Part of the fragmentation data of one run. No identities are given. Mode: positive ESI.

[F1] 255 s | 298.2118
172.076	100
296.192	86
159.066	83
160.072	66
183.065	52
162.056	25
175.067	25
136.080	24
210.095	24
173.076	23

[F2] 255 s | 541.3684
270.187	100
272.200	76
271.188	14
273.205	13
442.482	4
402.226	3
286.183	3
268.166	3
433.518	3
184.079	2

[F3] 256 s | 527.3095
270.188	100
272.199	53
381.250	20
312.163	13
354.874	13
227.058	11
271.190	11
349.360	9
402.149	8
329.007	7

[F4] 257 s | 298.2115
298.216	100
159.067	57
172.077	51
198.089	25
296.205	24
173.081	14
146.056	13
244.976	12
171.021	8
227.097	8

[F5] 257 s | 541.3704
270.186	100
272.202	70
271.187	20
273.202	10
286.176	6
274.204	3
172.069	2
393.036	2
185.079	2
288.195	2

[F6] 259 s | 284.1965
198.091	100
159.068	66
184.077	49
172.075	40
175.061	27
284.197	22
186.058	20
240.142	19
185.081	18
183.068	18

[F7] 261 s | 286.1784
286.182	100
198.091	49
184.075	36
159.068	33
183.067	14
172.076	13
175.062	12
158.059	11
185.081	10
199.095	10

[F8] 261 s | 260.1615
260.165	100
175.061	44
186.055	16
147.065	13
258.153	11
188.070	11
176.065	6
146.059	6
187.056	4
174.063	3

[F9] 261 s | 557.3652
286.179	100
270.186	94
272.200	44
287.185	16
288.192	14
271.188	12
273.201	9
289.192	4
159.067	4
173.086	3

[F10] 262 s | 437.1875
437.194	100
156.075	12
303.129	10
184.159	10
141.941	9
218.157	7
299.092	6
352.129	5
393.124	5

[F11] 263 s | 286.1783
286.181	100
198.091	48
159.068	43
184.074	35
175.063	24
172.077	14
162.055	13
186.066	13
188.071	13
160.073	12

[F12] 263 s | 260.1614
260.165	100
175.063	53
186.055	14
258.149	7
188.070	7
187.059	7
176.068	7
147.064	6
146.059	4
148.069	3

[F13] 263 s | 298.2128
172.074	100
159.068	82
296.202	73
185.080	36
184.077	30
173.082	28
186.087	22
198.101	20
183.071	17
200.100	17

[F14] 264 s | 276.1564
274.182	100
175.063	42
273.206	12
188.070	7
147.067	7
176.070	7
160.068	4
172.076	4
159.070	3
189.076	2

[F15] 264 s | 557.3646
270.185	100
272.203	56
271.186	39
286.184	35
273.200	31
288.195	26
287.185	12
333.369	9
291.121	8
274.183	7

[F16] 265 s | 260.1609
175.062	100
188.070	17
258.150	16
186.055	13
147.065	12
176.068	11
146.060	10
133.054	9
177.067	5
187.062	5

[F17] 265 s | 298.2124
172.075	100
159.068	90
173.078	28
296.198	27
160.071	23
184.077	18
210.091	15
158.058	10
198.093	9
200.105	9

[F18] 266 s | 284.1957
159.068	100
172.075	53
175.065	49
160.075	45
198.093	44
186.060	42
188.072	34
185.083	33
183.071	26
184.076	25

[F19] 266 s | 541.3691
270.187	100
272.201	23
271.188	15
273.204	3
185.085	2

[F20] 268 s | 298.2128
298.216	100
159.068	51
172.076	42
173.080	13
296.205	11
184.075	10
210.091	8
183.065	7
160.071	6
162.057	6

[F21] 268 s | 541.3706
272.203	100
270.186	72
273.205	14
271.187	11
185.084	2

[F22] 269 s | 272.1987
272.202	100
159.069	41
270.187	25
184.076	19
172.076	16
185.083	10
160.071	5
186.088	4
173.081	4
175.062	3

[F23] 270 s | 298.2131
159.067	100
172.076	84
296.200	22
173.081	19
198.090	15
210.089	15
160.075	9
186.091	8
183.067	8
184.073	7

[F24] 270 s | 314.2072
159.067	100
184.076	84
158.060	49
172.072	40
160.070	37
162.054	35
196.074	34
296.198	31
174.052	30
216.100	27

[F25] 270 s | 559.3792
272.201	100
288.195	77
270.188	49
289.200	17
271.189	15
273.203	12
290.198	5
298.221	5
481.675	4
504.217	4

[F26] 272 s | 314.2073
314.212	100
159.066	55
162.056	24
172.077	21
158.059	20
160.071	15
175.061	11
196.076	11
216.104	11
184.075	10

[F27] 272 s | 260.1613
175.062	100
258.152	24
186.054	22
188.070	18
146.060	16
176.071	16
147.067	16
187.051	14
119.070	7
160.082	5

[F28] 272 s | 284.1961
186.056	100
175.061	71
159.068	66
184.077	41
146.058	30
172.077	30
188.073	27
185.078	27
147.064	23
198.087	22

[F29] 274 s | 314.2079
172.074	100
159.068	85
184.074	48
160.071	26
175.063	26
158.059	24
183.064	19
173.082	18
185.081	17
188.068	16

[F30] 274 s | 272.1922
270.186	100
172.074	54
159.067	50
184.075	47
175.062	32
185.084	24
186.064	17
160.071	14
188.076	13
200.072	11

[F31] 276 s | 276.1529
274.179	100
175.062	40
146.057	29
176.073	16
188.067	14
195.941	10
200.934	10
189.070	8
133.050	7
147.059	7

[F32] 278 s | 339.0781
190.031	100
160.042	93
186.060	83
187.063	20
339.082	15
158.057	11
191.034	10
263.117	10
173.044	8
120.045	8

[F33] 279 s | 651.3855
153.125	100
171.137	73
135.115	19
172.143	8
154.129	8
111.044	7
159.062	6
171.221	6
239.092	6
97.066	5

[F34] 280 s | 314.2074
184.076	100
159.067	51
198.094	31
185.082	30
175.060	30
158.060	24
172.076	20
312.197	19
188.068	19
162.055	17

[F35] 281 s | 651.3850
171.138	100
153.126	87
135.120	12
154.133	10
153.058	10
239.098	9
213.079	8
129.050	8
201.070	7
183.063	7

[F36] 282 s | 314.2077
314.212	100
159.067	50
172.076	29
198.090	18
184.077	18
162.054	13
160.070	12
158.061	10
185.080	10
174.056	9

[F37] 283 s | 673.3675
315.109	100
381.264	67
527.320	24
503.233	21
504.249	21
211.130	19
246.044	18
528.322	18
333.117	17
382.266	14

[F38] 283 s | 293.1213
210.091	100
184.078	58
183.064	53
196.069	44
160.074	37
290.197	34
172.076	32
159.072	28
227.093	23
211.098	22

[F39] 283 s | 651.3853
171.137	100
153.127	94
135.115	24
239.085	13
189.149	10
172.145	9
154.130	9
147.067	9
111.046	7
171.071	6

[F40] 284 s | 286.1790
175.064	100
186.056	63
188.070	29
284.202	25
184.075	13
146.060	12
147.067	9
176.068	8
159.066	8
185.082	7

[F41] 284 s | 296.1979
296.201	100
159.067	63
172.076	34
210.091	31
196.074	26
184.074	24
183.067	11
211.094	11
145.050	8
160.073	8

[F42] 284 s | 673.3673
315.103	100
381.256	89
527.323	27
503.247	24
357.183	24
169.043	22
382.274	21
331.141	17
316.112	16
305.108	15

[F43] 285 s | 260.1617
260.164	100
175.061	43
186.054	12
188.070	11
176.068	10
147.063	6
189.074	6
258.152	5
148.074	4
133.048	4

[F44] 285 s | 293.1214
159.067	100
172.076	95
210.090	81
183.070	58
290.204	54
184.077	48
291.202	38
211.101	37
129.071	25
176.064	22

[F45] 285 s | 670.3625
381.261	100
315.103	72
170.998	18
171.138	18
527.313	16
85.030	14
391.155	14
305.134	13
503.245	13
135.107	12

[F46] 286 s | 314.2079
314.212	100
175.063	35
312.229	33
159.068	29
172.077	18
188.073	16
184.074	13
146.060	13
198.091	12
174.058	12

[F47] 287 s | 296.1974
159.066	100
172.073	85
184.075	68
185.083	37
210.091	36
183.066	29
197.083	20
211.098	20
212.108	19
160.070	14

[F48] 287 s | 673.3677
673.376	100
315.106	69
381.263	59
527.315	22
528.316	21
503.243	12
211.134	12
382.263	11
212.136	6
113.055	6

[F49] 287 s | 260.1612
175.060	100
188.075	45
146.056	41
176.061	38
147.063	22
133.048	20
258.155	14
84.046	10
202.029	10
148.082	9

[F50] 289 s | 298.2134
184.076	100
159.067	80
185.081	38
172.077	34
198.087	25
210.089	19
296.204	18
173.081	11
160.069	10
186.089	10

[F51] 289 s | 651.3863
153.127	100
171.136	80
135.115	21
189.152	10
153.060	9
275.114	9
239.094	8
136.119	7
71.046	6
316.264	6

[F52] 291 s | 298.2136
298.218	100
159.067	33
184.076	26
172.076	17
185.082	15
186.091	7
296.203	6
160.069	5
168.079	3
173.083	3

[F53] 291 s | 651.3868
153.128	100
171.137	70
135.117	23
275.107	16
172.140	13
293.116	12
257.104	11
201.076	10
154.129	9
239.086	9

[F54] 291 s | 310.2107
172.076	100
159.069	92
310.211	67
184.074	26
198.089	25
214.118	25
188.073	24
160.073	17
212.108	14
146.062	12

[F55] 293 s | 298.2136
184.076	100
159.069	84
185.083	59
172.075	53
186.089	18
168.081	16
198.092	14
296.201	13
160.073	8
210.092	8

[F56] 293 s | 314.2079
314.213	100
175.062	36
159.067	28
188.070	25
312.226	23
172.076	19
184.075	16
198.091	16
146.058	14
174.055	13

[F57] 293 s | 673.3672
381.264	100
315.105	97
527.316	26
211.135	24
503.257	20
382.258	19
316.104	18
245.036	16
357.183	11
333.109	10

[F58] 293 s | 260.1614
260.164	100
175.064	36
147.066	11
176.063	10
146.057	6
174.052	5
258.154	5
188.070	4
189.071	4
172.073	4

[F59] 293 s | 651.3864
153.128	100
171.137	94
135.116	19
189.145	12
171.066	7
239.093	7
129.051	7
293.123	6
154.128	6
183.063	6

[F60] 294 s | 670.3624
381.264	100
315.103	33
503.237	31
527.321	28
211.131	25
537.236	21
173.011	13
257.098	13
404.889	13
357.180	11

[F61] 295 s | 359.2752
153.126	100
135.119	20
93.070	12
111.082	11
154.128	10
229.135	10
97.062	9
95.086	8
69.067	7
125.127	7

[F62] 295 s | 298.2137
184.076	100
159.068	99
172.076	49
185.083	39
186.089	24
168.083	17
198.094	13
160.073	9
212.106	6
173.080	6

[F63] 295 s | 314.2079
314.212	100
159.066	30
175.062	23
184.075	19
312.227	18
198.093	17
172.074	17
146.061	13
174.055	11
188.069	11

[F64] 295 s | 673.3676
673.376	100
381.259	65
315.105	43
503.249	20
527.322	15
333.116	12
528.318	12
211.130	12
357.186	12
382.268	10

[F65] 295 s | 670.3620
381.260	100
315.105	94
503.249	68
537.219	39
245.033	35
527.329	34
203.025	32
85.026	30
331.134	30
263.042	28

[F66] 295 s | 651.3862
153.127	100
171.139	88
135.117	21
154.130	10
239.093	9
172.143	9
189.148	8
293.124	7
153.056	6
275.115	4

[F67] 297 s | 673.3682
673.378	100
381.262	61
315.104	53
503.244	30
527.314	17
382.264	14
211.131	12
528.317	12
169.048	10
239.124	8

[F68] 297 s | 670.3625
381.262	100
315.108	37
527.318	34
211.135	24
129.050	19
503.235	16
171.133	15
382.264	14
412.012	11
161.011	10

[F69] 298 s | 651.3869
153.127	100
171.139	76
135.118	28
189.142	12
257.103	10
172.144	8
275.112	8
239.089	7
199.167	7
154.130	6

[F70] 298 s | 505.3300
153.127	100
171.139	51
135.114	40
109.098	8
111.081	8
154.130	7
69.067	7
172.145	6
276.953	5
243.034	5

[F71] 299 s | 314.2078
314.211	100
175.061	53
188.069	39
159.068	28
312.223	17
172.074	14
176.068	13
245.106	12
189.077	11
174.054	9

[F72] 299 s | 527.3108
527.319	100
381.255	58
211.129	57
357.186	57
382.264	14
169.047	13
203.024	12
358.200	7
323.137	7
205.084	7

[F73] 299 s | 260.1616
260.164	100
175.062	44
147.067	14
146.059	10
258.157	9
188.073	7
200.140	5
189.075	5
177.075	5
117.061	4

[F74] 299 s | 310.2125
310.216	100
159.069	67
175.064	26
172.077	20
245.102	20
212.095	19
183.064	18
263.114	17
156.075	16
188.074	16

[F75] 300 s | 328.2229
326.246	100
159.068	69
328.224	49
172.072	38
173.083	24
214.118	20
212.103	14
325.232	14
188.075	13
310.206	12

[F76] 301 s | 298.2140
298.217	100
184.076	39
185.083	23
159.067	21
172.075	15
186.089	7
168.081	5
198.090	5
173.082	3
160.072	2

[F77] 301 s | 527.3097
381.263	100
357.187	100
211.129	35
382.263	31
169.049	16
358.194	13
212.134	13
298.227	13
187.063	12
129.050	8

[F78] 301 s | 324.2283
324.232	100
172.075	40
184.075	34
159.066	29
198.093	26
186.088	14
173.078	12
199.095	10
183.067	10
185.076	8

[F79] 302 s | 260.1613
175.063	100
147.065	79
176.062	53
258.148	48
188.069	47
186.057	33
187.059	33
200.098	33
204.091	29
159.059	26

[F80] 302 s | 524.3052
381.262	100
357.186	56
211.132	43
171.142	20
298.217	18
317.130	17
433.244	15
245.107	14
173.011	13
169.051	12

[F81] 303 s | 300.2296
300.233	100
298.219	37
159.067	35
184.075	19
172.075	18
185.083	10
173.080	6
186.090	5
168.080	4
198.089	2

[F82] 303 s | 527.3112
527.315	100
381.259	74
357.187	70
211.130	45
382.264	16
358.199	8
187.056	7
263.108	7
209.093	6
169.056	5

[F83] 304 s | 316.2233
316.227	100
314.211	52
175.063	28
159.067	26
162.056	16
188.070	11
146.057	10
172.074	9
245.109	7
174.053	6

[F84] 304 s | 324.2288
324.232	100
172.074	46
198.090	42
159.069	27
184.075	17
160.073	12
185.083	9
186.088	6
212.110	6
199.097	6

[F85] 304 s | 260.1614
260.163	100
175.062	47
188.066	9
146.063	8
147.076	6
186.056	5
176.068	5
161.059	4
162.949	4
258.154	4

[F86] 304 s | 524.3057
381.260	100
211.130	89
357.186	67
153.125	59
171.135	41
245.105	30
415.233	30
217.160	29
187.057	27
98.972	26

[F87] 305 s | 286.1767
286.180	100
186.055	46
175.062	46
188.070	16
202.085	8
147.066	8
146.062	6
187.060	6
176.066	6
174.055	5

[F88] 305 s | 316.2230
316.226	100
314.213	88
175.062	52
188.068	23
174.053	17
186.086	14
159.067	14
172.076	14
245.104	14
176.068	9

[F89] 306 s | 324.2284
172.075	100
184.077	92
198.091	79
159.068	73
173.085	37
160.073	35
186.091	34
199.098	29
190.029	22
183.069	22

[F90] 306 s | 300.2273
300.230	100
298.217	64
184.077	18
185.078	14
159.065	12
172.079	10
188.070	9
198.089	6
186.089	5
173.078	5

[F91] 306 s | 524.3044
357.186	100
381.264	83
211.129	82
171.138	52
153.127	39
85.024	36
245.033	34
263.044	29
209.084	27
379.237	25

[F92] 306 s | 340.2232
172.076	100
198.088	93
159.065	90
184.073	71
199.094	51
171.029	40
145.049	38
216.060	33
160.068	31
214.081	31

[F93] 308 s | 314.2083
175.064	100
245.108	75
312.201	45
188.070	38
189.079	35
186.059	28
263.118	28
246.110	25
174.057	23
146.060	20

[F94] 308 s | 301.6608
172.071	100
159.065	86
175.056	83
96.045	52
295.192	48
299.214	47
257.196	45
117.075	43
298.211	39
173.078	38

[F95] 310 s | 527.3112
527.316	100
381.259	59
357.189	49
211.129	47
382.265	12
358.199	10
415.239	10
305.121	8
212.135	7
187.056	6

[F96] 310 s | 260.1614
260.164	100
175.063	75
188.067	20
147.067	15
258.149	13
146.063	12
186.053	10
189.075	10
200.068	5
158.056	5

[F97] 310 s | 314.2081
175.061	100
245.103	81
188.074	78
146.062	55
263.114	35
312.222	32
221.107	25
209.084	21
227.094	19
216.100	18

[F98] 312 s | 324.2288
324.233	100
184.076	36
198.092	35
172.075	33
159.068	23
185.081	10
199.096	10
186.089	8
160.074	8
210.090	6

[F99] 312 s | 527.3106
527.317	100
381.261	93
357.186	87
211.129	50
212.136	21
382.261	19
169.043	16
263.045	10
187.057	10
317.126	8

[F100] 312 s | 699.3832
699.391	100
407.273	49
315.103	42
409.292	26
503.244	18
553.339	17
408.276	12
263.055	12
357.183	11
203.027	10

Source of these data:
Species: Pseudomonas aeruginosa
MS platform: microTOF LC
Run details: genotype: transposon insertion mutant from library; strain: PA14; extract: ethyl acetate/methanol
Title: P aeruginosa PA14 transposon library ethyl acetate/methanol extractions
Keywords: proteomics
MassIVE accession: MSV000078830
